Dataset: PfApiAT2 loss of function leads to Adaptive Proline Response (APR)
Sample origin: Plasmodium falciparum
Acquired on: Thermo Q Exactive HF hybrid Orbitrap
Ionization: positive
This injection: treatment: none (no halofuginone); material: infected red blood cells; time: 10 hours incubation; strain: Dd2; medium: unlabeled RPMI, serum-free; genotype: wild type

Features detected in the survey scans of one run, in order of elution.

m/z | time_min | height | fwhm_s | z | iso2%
272.294 | 5.86 | 2.6e5 | 6 | - | -
593.943 | 5.86 | 2.4e5 | 3 | - | -
403.425 | 5.87 | 2.5e5 | 4 | 1 | -
200.237 | 5.88 | 1.1e6 | 5 | 1 | -
312.362 | 5.88 | 9.0e5 | 4 | 1 | -
395.399 | 5.88 | 2.4e5 | 4 | - | -
593.441 | 5.88 | 3.6e5 | 3 | - | -
159.969 | 5.89 | 7.7e5 | 1 | - | -
697.209 | 5.89 | 8.4e5 | 1 | - | -
711.200 | 5.89 | 5.6e5 | 2 | - | -
83.060 | 5.89 | 4.3e5 | 18 | - | -
389.257 | 5.89 | 2.5e5 | 5 | - | -
134.045 | 5.89 | 2.5e5 | 1 | - | -
228.195 | 5.89 | 2.3e5 | 2 | - | -
302.305 | 5.90 | 2.3e6 | 5 | 1 | -
108.081 | 5.90 | 8.6e5 | 24 | - | -
104.107 | 5.90 | 5.7e5 | 1 | - | -
298.346 | 5.90 | 4.9e5 | 5 | 1 | -
338.341 | 5.90 | 3.3e5 | 2 | - | -
214.100 | 5.90 | 2.9e5 | 4 | - | -
388.253 | 5.91 | 1.1e6 | 6 | - | -
608.391 | 5.91 | 5.5e5 | 3 | - | -
430.388 | 5.91 | 4.7e5 | 5 | 1 | -
87.055 | 5.91 | 4.0e5 | 35 | - | -
199.131 | 5.91 | 2.5e5 | 5 | - | -
182.985 | 5.91 | 2.1e6 | 1 | - | -
400.378 | 5.91 | 1.3e6 | 4 | - | -
172.956 | 5.91 | 4.2e5 | 2 | - | -
186.206 | 5.91 | 4.1e5 | 5 | - | -
131.930 | 5.91 | 3.7e5 | 1 | - | -
113.964 | 5.91 | 3.2e5 | 3 | - | -
103.956 | 5.91 | 9.9e5 | 3 | - | -
123.964 | 5.91 | 5.5e5 | 5 | - | -
143.959 | 5.91 | 2.6e5 | 3 | - | -
139.963 | 5.91 | 2.2e5 | 3 | - | -
198.128 | 5.92 | 1.8e6 | 5 | - | -
121.966 | 5.92 | 1.1e6 | 5 | - | -
105.954 | 5.92 | 4.2e5 | 5 | - | -
402.393 | 5.92 | 9.9e5 | 4 | 1 | -
393.209 | 5.92 | 5.1e5 | 4 | - | -
401.381 | 5.92 | 3.6e5 | 4 | - | -
86.096 | 5.93 | 4.3e5 | 6 | - | -
217.088 | 5.93 | 2.7e5 | 8 | - | -
338.341 | 5.94 | 4.6e5 | 3 | - | -
398.362 | 5.94 | 3.2e5 | 4 | 1 | -
128.143 | 5.94 | 2.2e5 | 3 | - | -
185.934 | 5.94 | 2.6e5 | 6 | - | -
186.512 | 5.94 | 2.5e5 | 6 | - | -
579.426 | 5.94 | 2.3e5 | 2 | 2 | -
103.956 | 5.95 | 8.9e5 | 2 | - | -
402.357 | 5.95 | 5.6e5 | 4 | - | -
353.935 | 5.95 | 3.8e5 | 5 | - | -
412.984 | 5.95 | 2.3e5 | 6 | - | -
187.218 | 5.95 | 9.3e5 | 9 | 1 | -
130.154 | 5.95 | 2.4e5 | 4 | - | -
147.983 | 5.95 | 2.3e5 | 4 | - | -
409.409 | 5.95 | 1.7e6 | 5 | 1 | -
408.415 | 5.95 | 1.5e6 | 4 | - | -
697.209 | 5.95 | 4.6e5 | 4 | - | -
435.443 | 5.96 | 2.7e5 | 4 | - | -
372.346 | 5.96 | 1.2e6 | 4 | - | -
760.583 | 5.96 | 6.8e5 | 2 | - | -
621.415 | 5.96 | 4.6e5 | 9 | - | -
558.318 | 5.97 | 6.0e5 | 3 | 1 | -
284.318 | 5.97 | 3.1e5 | 5 | - | -
284.345 | 5.97 | 2.8e5 | 3 | - | -
711.200 | 5.97 | 4.7e5 | 2 | - | -
104.107 | 5.97 | 4.4e5 | 2 | - | -
80.948 | 5.97 | 2.5e5 | 5 | - | -
268.180 | 5.97 | 2.4e5 | 4 | - | -
698.212 | 5.97 | 2.3e5 | 3 | - | -
651.144 | 5.97 | 2.2e5 | 2 | - | -
373.350 | 5.98 | 2.9e5 | 5 | - | -
145.985 | 5.98 | 2.6e5 | 3 | - | -
186.237 | 5.98 | 2.2e5 | 1 | - | -
130.154 | 5.98 | 2.2e5 | 3 | - | -
284.347 | 5.98 | 3.4e5 | 3 | - | -
172.956 | 5.98 | 3.2e5 | 2 | - | -
214.099 | 5.98 | 2.9e5 | 2 | - | -
214.079 | 5.99 | 3.2e5 | 10 | - | -
215.088 | 5.99 | 2.7e5 | 7 | - | -
367.237 | 5.99 | 3.8e5 | 4 | 1 | -
374.362 | 5.99 | 2.2e5 | 3 | - | -
556.303 | 5.99 | 2.7e5 | 3 | - | -
615.955 | 5.99 | 2.5e5 | 4 | - | -
342.336 | 5.99 | 2.5e5 | 4 | - | -
112.051 | 6.00 | 1.5e6 | 5 | 1 | -
266.074 | 6.00 | 5.3e5 | 4 | 1 | -
217.154 | 6.00 | 5.2e5 | 5 | - | -
554.286 | 6.00 | 2.2e5 | 3 | - | -
244.092 | 6.01 | 7.4e5 | 5 | - | -
217.107 | 6.01 | 2.7e5 | 43 | - | -
303.140 | 6.01 | 7.6e5 | 5 | 1 | -
615.454 | 6.01 | 4.1e5 | 3 | 1 | -
130.153 | 6.01 | 2.9e5 | 3 | - | -
214.099 | 6.01 | 2.6e5 | 3 | - | -
530.287 | 6.02 | 1.6e6 | 2 | 1 | 6
256.299 | 6.02 | 1.6e6 | 3 | 1 | -
186.230 | 6.02 | 1.1e6 | 16 | - | -
186.214 | 6.02 | 1.0e6 | 6 | - | -
298.310 | 6.02 | 9.6e5 | 20 | - | -
274.273 | 6.02 | 7.1e5 | 5 | 1 | -
200.201 | 6.02 | 5.3e5 | 26 | - | -
125.986 | 6.02 | 2.3e5 | 29 | - | -
634.393 | 6.02 | 2.1e5 | 4 | - | -
218.211 | 6.02 | 3.5e5 | 11 | - | -
130.154 | 6.03 | 5.6e5 | 3 | - | -
508.303 | 6.03 | 2.9e5 | 3 | 1 | -
187.218 | 6.05 | 4.7e5 | 6 | - | -
216.096 | 6.05 | 2.3e5 | 9 | - | -
130.154 | 6.05 | 8.9e5 | 4 | - | -
118.086 | 6.05 | 2.8e5 | 19 | - | -
159.969 | 6.06 | 1.6e6 | 2 | - | -
98.512 | 6.06 | 8.8e5 | 1 | - | -
295.287 | 6.06 | 6.3e5 | 2 | - | -
172.956 | 6.06 | 6.1e5 | 1 | - | -
110.020 | 6.06 | 4.9e5 | 1 | - | -
104.107 | 6.06 | 4.1e5 | 1 | - | -
113.964 | 6.06 | 3.9e5 | 2 | - | -
223.988 | 6.06 | 3.3e5 | 16 | - | -
138.995 | 6.06 | 3.0e5 | 1 | - | -
180.990 | 6.06 | 2.8e5 | 2 | - | -
131.929 | 6.06 | 2.7e5 | 2 | - | -
186.981 | 6.06 | 2.6e5 | 2 | - | -
140.996 | 6.06 | 2.4e5 | 1 | - | -
139.963 | 6.06 | 2.4e5 | 3 | - | -
139.988 | 6.06 | 2.3e5 | 2 | - | -
353.222 | 6.07 | 4.8e5 | 4 | 1 | -
565.353 | 6.07 | 2.9e5 | 5 | - | -
204.086 | 6.07 | 2.1e5 | 3 | - | -
230.140 | 6.08 | 1.9e6 | 26 | 1 | -
101.071 | 6.08 | 8.8e5 | 20 | - | -
509.290 | 6.08 | 3.3e5 | 4 | - | -
157.170 | 6.08 | 2.3e5 | 6 | - | -
186.213 | 6.09 | 7.7e5 | 6 | - | -
182.190 | 6.09 | 3.3e5 | 9 | - | -
245.186 | 6.10 | 2.8e5 | 5 | - | -
186.236 | 6.10 | 2.3e5 | 7 | - | -
343.331 | 6.10 | 2.2e5 | 3 | - | -
214.079 | 6.11 | 3.0e5 | 8 | - | -
215.089 | 6.11 | 2.4e5 | 3 | - | -
194.154 | 6.11 | 2.2e5 | 32 | - | -
203.139 | 6.11 | 9.0e5 | 5 | - | -
107.070 | 6.12 | 3.3e5 | 53 | - | -
250.079 | 6.13 | 2.6e5 | 4 | - | -
112.051 | 6.13 | 1.9e6 | 4 | 1 | -
637.467 | 6.13 | 3.8e5 | 3 | 2 | -
287.146 | 6.14 | 1.6e6 | 5 | 1 | -
228.098 | 6.14 | 4.4e5 | 5 | - | -
103.956 | 6.14 | 9.0e5 | 3 | - | -
186.214 | 6.14 | 8.1e5 | 4 | - | -
123.964 | 6.15 | 6.5e5 | 6 | - | -
412.984 | 6.15 | 4.7e5 | 11 | - | -
353.935 | 6.15 | 4.7e5 | 4 | - | -
114.092 | 6.15 | 3.3e5 | 34 | - | -
233.914 | 6.15 | 3.2e5 | 3 | - | -
235.913 | 6.15 | 2.8e5 | 3 | - | -
121.966 | 6.15 | 1.1e6 | 6 | - | -
101.071 | 6.15 | 1.1e6 | 2 | - | -
105.954 | 6.15 | 5.2e5 | 4 | - | -
147.076 | 6.16 | 1.3e6 | 7 | - | -
186.213 | 6.16 | 9.0e5 | 7 | - | -
163.133 | 6.17 | 1.6e6 | 95 | - | -
187.218 | 6.17 | 3.7e5 | 3 | - | -
187.144 | 6.18 | 4.0e5 | 5 | - | -
437.235 | 6.18 | 3.8e5 | 4 | - | -
432.280 | 6.19 | 1.0e6 | 5 | 1 | -
101.071 | 6.20 | 1.1e6 | 4 | - | -
187.218 | 6.20 | 3.3e5 | 4 | 1 | -
126.022 | 6.20 | 4.2e5 | 5 | - | -
466.329 | 6.20 | 2.2e5 | 3 | - | -
147.076 | 6.21 | 1.1e6 | 5 | - | -
214.079 | 6.21 | 3.0e5 | 15 | - | -
98.512 | 6.21 | 2.7e5 | 1 | - | -
218.211 | 6.21 | 2.6e5 | 8 | - | -
180.990 | 6.21 | 2.6e5 | 3 | - | -
159.969 | 6.21 | 1.5e6 | 2 | - | -
113.964 | 6.21 | 4.2e5 | 2 | - | -
139.963 | 6.21 | 2.8e5 | 3 | - | -
224.011 | 6.21 | 2.7e5 | 2 | - | -
186.981 | 6.21 | 2.5e5 | 3 | - | -
138.995 | 6.21 | 2.2e5 | 2 | - | -
530.324 | 6.22 | 2.5e5 | 3 | 1 | -
98.512 | 6.22 | 2.4e5 | 1 | - | -
131.162 | 6.22 | 1.5e6 | 3 | - | -
75.100 | 6.23 | 3.0e5 | 16 | - | -
102.128 | 6.24 | 1.0e6 | 14 | - | -
659.480 | 6.24 | 3.0e5 | 3 | 2 | -
144.138 | 6.26 | 3.4e5 | 21 | - | -
103.956 | 6.26 | 3.1e5 | 4 | - | -
186.213 | 6.26 | 7.4e5 | 11 | - | -
502.292 | 6.26 | 5.1e5 | 3 | 1 | -
272.258 | 6.26 | 2.9e5 | 15 | - | -
146.154 | 6.27 | 6.8e5 | 7 | - | -
183.024 | 6.27 | 2.1e5 | 11 | - | -
83.060 | 6.27 | 1.1e6 | 6 | - | -
341.352 | 6.28 | 3.8e5 | 3 | 1 | -
187.218 | 6.28 | 3.0e5 | 3 | - | -
181.026 | 6.29 | 5.4e5 | 6 | - | -
147.076 | 6.30 | 1.2e6 | 3 | - | -
108.081 | 6.30 | 6.5e5 | 3 | - | -
98.512 | 6.30 | 3.1e5 | 2 | - | -
300.325 | 6.30 | 3.9e5 | 23 | - | -
140.143 | 6.31 | 3.0e5 | 5 | - | -
407.412 | 6.32 | 6.2e5 | 2 | 1 | 33
187.218 | 6.32 | 3.2e5 | 3 | - | -
104.107 | 6.32 | 2.2e5 | 2 | - | -
147.076 | 6.32 | 1.3e6 | 3 | 1 | -
172.956 | 6.32 | 4.4e5 | 3 | - | -
80.948 | 6.32 | 3.3e5 | 3 | - | -
131.930 | 6.32 | 2.6e5 | 2 | - | -
214.100 | 6.33 | 3.0e5 | 31 | - | -
482.323 | 6.34 | 3.4e5 | 3 | 1 | -
83.060 | 6.34 | 1.6e6 | 1 | - | -
228.059 | 6.34 | 2.1e5 | 4 | 1 | -
108.081 | 6.35 | 9.4e5 | 3 | - | -
83.060 | 6.35 | 1.5e6 | 3 | - | -
242.074 | 6.37 | 2.2e6 | 4 | 1 | 5
83.060 | 6.38 | 1.5e6 | 1 | - | -
108.081 | 6.39 | 1.0e6 | 3 | 1 | -
252.195 | 6.39 | 2.6e5 | 5 | 1 | -
165.113 | 6.40 | 1.3e6 | 25 | 1 | -
186.215 | 6.40 | 5.7e5 | 9 | - | -
187.218 | 6.40 | 3.1e5 | 5 | - | -
454.292 | 6.41 | 5.2e5 | 3 | 1 | -
181.026 | 6.42 | 1.1e6 | 3 | - | -
118.065 | 6.42 | 8.2e5 | 5 | - | -
102.128 | 6.43 | 1.6e6 | 9 | - | -
101.071 | 6.43 | 1.5e6 | 12 | - | -
139.123 | 6.43 | 5.8e5 | 7 | - | -
186.213 | 6.45 | 5.8e5 | 16 | - | -
83.060 | 6.45 | 1.8e6 | 6 | - | -
476.306 | 6.45 | 7.3e5 | 5 | 1 | 9
186.230 | 6.45 | 5.8e5 | 6 | - | -
183.024 | 6.46 | 6.3e5 | 2 | - | -
121.966 | 6.46 | 2.3e5 | 7 | - | -
101.071 | 6.46 | 1.8e6 | 2 | - | -
181.026 | 6.46 | 1.3e6 | 3 | - | -
285.289 | 6.47 | 3.3e5 | 4 | 1 | -
247.166 | 6.47 | 3.2e5 | 28 | - | -
385.378 | 6.48 | 9.2e5 | 3 | 1 | 4
214.079 | 6.48 | 3.6e5 | 23 | - | -
215.088 | 6.48 | 2.2e5 | 4 | - | -
187.218 | 6.49 | 2.7e5 | 2 | - | -
118.086 | 6.49 | 3.5e5 | 18 | - | -
142.122 | 6.49 | 2.3e5 | 22 | - | -
122.097 | 6.49 | 2.1e5 | 13 | - | -
186.233 | 6.49 | 2.3e5 | 6 | - | -
101.071 | 6.50 | 2.2e6 | 3 | - | -
102.128 | 6.50 | 1.6e6 | 4 | - | -
146.154 | 6.50 | 8.2e5 | 18 | - | -
125.107 | 6.50 | 6.2e5 | 4 | 1 | -
116.107 | 6.50 | 3.0e5 | 16 | - | -
111.092 | 6.50 | 2.4e5 | 18 | - | -
369.084 | 6.50 | 6.5e5 | 17 | - | -
146.165 | 6.50 | 5.2e5 | 17 | - | -
156.138 | 6.50 | 4.8e5 | 5 | - | -
407.412 | 6.50 | 4.6e5 | 3 | - | -
75.100 | 6.50 | 3.6e5 | 15 | - | -
187.218 | 6.50 | 2.9e5 | 2 | - | -
310.036 | 6.50 | 2.5e5 | 17 | - | -
101.071 | 6.52 | 2.4e6 | 4 | 1 | -
83.060 | 6.52 | 1.7e6 | 6 | - | -
171.149 | 6.52 | 9.0e5 | 6 | - | -
170.081 | 6.52 | 3.6e5 | 10 | 1 | -
158.154 | 6.52 | 5.1e5 | 7 | - | -
108.081 | 6.53 | 8.2e5 | 5 | - | -
144.982 | 6.53 | 1.4e6 | 4 | - | -
141.958 | 6.53 | 9.7e5 | 5 | - | -
118.065 | 6.53 | 7.8e5 | 11 | - | -
87.055 | 6.53 | 3.6e5 | 9 | - | -
75.100 | 6.53 | 3.8e5 | 2 | - | -
100.112 | 6.53 | 3.3e5 | 5 | - | -
187.218 | 6.54 | 2.4e5 | 4 | - | -
780.632 | 6.55 | 2.7e5 | 4 | 1 | -
214.100 | 6.55 | 2.2e5 | 1 | - | -
794.604 | 6.56 | 1.8e6 | 6 | 1 | -
792.588 | 6.56 | 1.1e6 | 4 | 1 | -
92.732 | 6.56 | 3.1e5 | 1 | - | -
790.573 | 6.57 | 5.1e5 | 3 | 1 | -
780.588 | 6.57 | 4.0e5 | 3 | 1 | -
90.177 | 6.57 | 3.7e5 | 1 | - | -
90.064 | 6.57 | 3.2e5 | 2 | - | -
89.840 | 6.57 | 2.4e5 | 2 | - | -
89.953 | 6.57 | 3.4e5 | 2 | - | -
164.092 | 6.58 | 4.6e5 | 12 | - | -
90.177 | 6.59 | 8.7e5 | 1 | - | -
92.732 | 6.59 | 5.6e5 | 3 | - | -
93.068 | 6.59 | 5.5e5 | 2 | - | -
90.175 | 6.59 | 3.1e5 | 3 | - | -
754.616 | 6.59 | 2.9e5 | 3 | 1 | -
92.844 | 6.59 | 2.8e5 | 4 | - | -
90.065 | 6.59 | 1.9e6 | 3 | - | -
92.956 | 6.59 | 1.1e6 | 3 | - | -
90.064 | 6.59 | 6.7e5 | 4 | - | -
92.954 | 6.59 | 3.8e5 | 3 | - | -
764.558 | 6.59 | 3.6e5 | 3 | - | -
89.953 | 6.60 | 9.7e5 | 2 | - | -
89.951 | 6.60 | 4.1e5 | 4 | - | -
89.841 | 6.61 | 2.0e6 | 2 | - | -
87.622 | 6.61 | 2.7e5 | 2 | - | -
86.950 | 6.61 | 2.6e5 | 3 | - | -
89.729 | 6.61 | 3.8e5 | 2 | - | -
114.066 | 6.61 | 3.7e5 | 4 | - | -
778.572 | 6.61 | 3.0e5 | 3 | 1 | -
796.619 | 6.61 | 1.5e6 | 3 | 1 | 11
89.953 | 6.61 | 1.1e6 | 2 | - | -
89.618 | 6.61 | 8.4e5 | 3 | - | -
770.602 | 6.61 | 8.2e5 | 3 | 1 | -
772.619 | 6.61 | 6.9e5 | 3 | 1 | -
752.556 | 6.61 | 5.7e5 | 3 | 1 | -
90.289 | 6.61 | 5.3e5 | 3 | - | -
89.616 | 6.61 | 3.0e5 | 3 | - | -
765.561 | 6.61 | 2.1e5 | 3 | - | -
130.159 | 6.62 | 2.0e6 | 3 | - | -
89.840 | 6.62 | 9.0e5 | 4 | - | -
792.551 | 6.62 | 2.3e5 | 2 | - | -
87.398 | 6.62 | 2.2e5 | 3 | - | -
794.567 | 6.63 | 1.4e6 | 4 | 1 | -
90.401 | 6.63 | 2.5e5 | 3 | - | -
86.951 | 6.63 | 1.7e6 | 2 | - | -
87.062 | 6.63 | 7.8e5 | 3 | - | -
86.950 | 6.63 | 7.2e5 | 3 | - | -
87.061 | 6.63 | 2.7e5 | 3 | - | -
87.175 | 6.64 | 4.9e5 | 2 | - | -
188.070 | 6.64 | 2.2e6 | 3 | 1 | -
205.097 | 6.64 | 2.0e6 | 3 | 1 | -
768.588 | 6.64 | 1.9e6 | 4 | 1 | -
87.510 | 6.64 | 6.6e5 | 2 | - | -
758.603 | 6.64 | 3.9e5 | 3 | 1 | -
86.838 | 6.64 | 2.6e5 | 3 | - | -
87.733 | 6.65 | 1.2e6 | 3 | - | -
798.597 | 6.65 | 9.8e5 | 5 | 1 | -
86.727 | 6.65 | 6.6e5 | 3 | - | -
778.538 | 6.65 | 2.7e5 | 3 | - | -
86.725 | 6.65 | 2.5e5 | 3 | - | -
87.621 | 6.65 | 1.6e6 | 3 | - | -
742.573 | 6.66 | 1.7e6 | 4 | 1 | -
87.397 | 6.66 | 1.2e6 | 4 | - | -
768.551 | 6.66 | 4.7e5 | 5 | - | -
140.143 | 6.66 | 3.9e5 | 5 | - | -
84.507 | 6.66 | 3.7e5 | 1 | - | -
87.510 | 6.67 | 1.5e6 | 2 | - | -
124.087 | 6.67 | 8.8e5 | 6 | - | -
87.734 | 6.68 | 2.2e6 | 3 | - | -
87.846 | 6.68 | 5.0e5 | 3 | - | -
740.557 | 6.68 | 2.6e5 | 5 | - | -
87.175 | 6.68 | 1.6e6 | 3 | - | -
87.286 | 6.68 | 7.0e5 | 3 | - | -
197.152 | 6.68 | 2.9e5 | 4 | - | -
766.535 | 6.68 | 2.4e5 | 3 | - | -
730.573 | 6.69 | 1.5e6 | 3 | 1 | 11
84.618 | 6.69 | 6.4e5 | 1 | - | -
752.520 | 6.69 | 2.6e5 | 3 | - | -
216.096 | 6.69 | 2.3e5 | 5 | - | -
84.283 | 6.69 | 1.6e6 | 5 | - | -
86.065 | 6.69 | 4.7e5 | 3 | - | -
86.177 | 6.69 | 2.2e5 | 2 | - | -
770.566 | 6.70 | 7.9e5 | 3 | 1 | -
716.557 | 6.70 | 5.1e5 | 4 | 1 | -
84.731 | 6.70 | 1.2e6 | 2 | - | -
728.557 | 6.71 | 4.3e5 | 3 | 1 | -
758.510 | 6.71 | 3.6e5 | 3 | - | -
798.561 | 6.71 | 2.1e5 | 3 | - | -
184.073 | 6.71 | 2.2e6 | 9 | 1 | -
190.144 | 6.71 | 7.0e5 | 4 | 2 | -
190.395 | 6.71 | 3.5e5 | 4 | - | -
168.905 | 6.71 | 2.7e5 | 3 | - | -
84.060 | 6.72 | 2.7e5 | 2 | - | -
82.950 | 6.72 | 2.3e5 | 1 | - | -
714.540 | 6.73 | 2.2e5 | 4 | - | -
84.618 | 6.73 | 1.9e6 | 4 | - | -
84.283 | 6.73 | 1.2e6 | 2 | - | -
189.640 | 6.73 | 2.6e5 | 3 | - | -
84.060 | 6.74 | 4.1e5 | 3 | - | -
83.062 | 6.74 | 2.2e5 | 2 | - | -
81.393 | 6.75 | 9.9e5 | 1 | - | -
82.951 | 6.75 | 5.4e5 | 3 | - | -
414.357 | 6.75 | 4.2e5 | 3 | 1 | -
424.341 | 6.75 | 4.1e5 | 2 | - | -
72.081 | 6.75 | 2.5e5 | 2 | - | -
81.728 | 6.76 | 1.0e6 | 3 | - | -
74.096 | 6.76 | 2.4e6 | 2 | - | -
214.085 | 6.76 | 7.1e5 | 3 | - | -
81.616 | 6.77 | 1.7e6 | 2 | - | -
754.534 | 6.77 | 1.1e6 | 3 | 1 | -
81.392 | 6.77 | 5.2e5 | 2 | - | -
81.169 | 6.77 | 2.3e5 | 2 | - | -
719.576 | 6.77 | 2.2e5 | 2 | - | -
81.729 | 6.77 | 2.4e6 | 2 | - | -
81.393 | 6.77 | 1.7e6 | 2 | - | -
791.599 | 6.77 | 1.1e6 | 3 | 1 | -
742.536 | 6.77 | 7.6e5 | 4 | - | -
81.840 | 6.77 | 5.0e5 | 2 | - | -
183.640 | 6.77 | 3.3e5 | 3 | - | -
769.553 | 6.77 | 2.9e5 | 3 | - | -
81.616 | 6.78 | 1.9e6 | 2 | - | -
690.540 | 6.78 | 2.5e5 | 3 | 1 | -
718.572 | 6.78 | 4.7e5 | 4 | - | -
214.079 | 6.78 | 3.5e5 | 8 | - | -
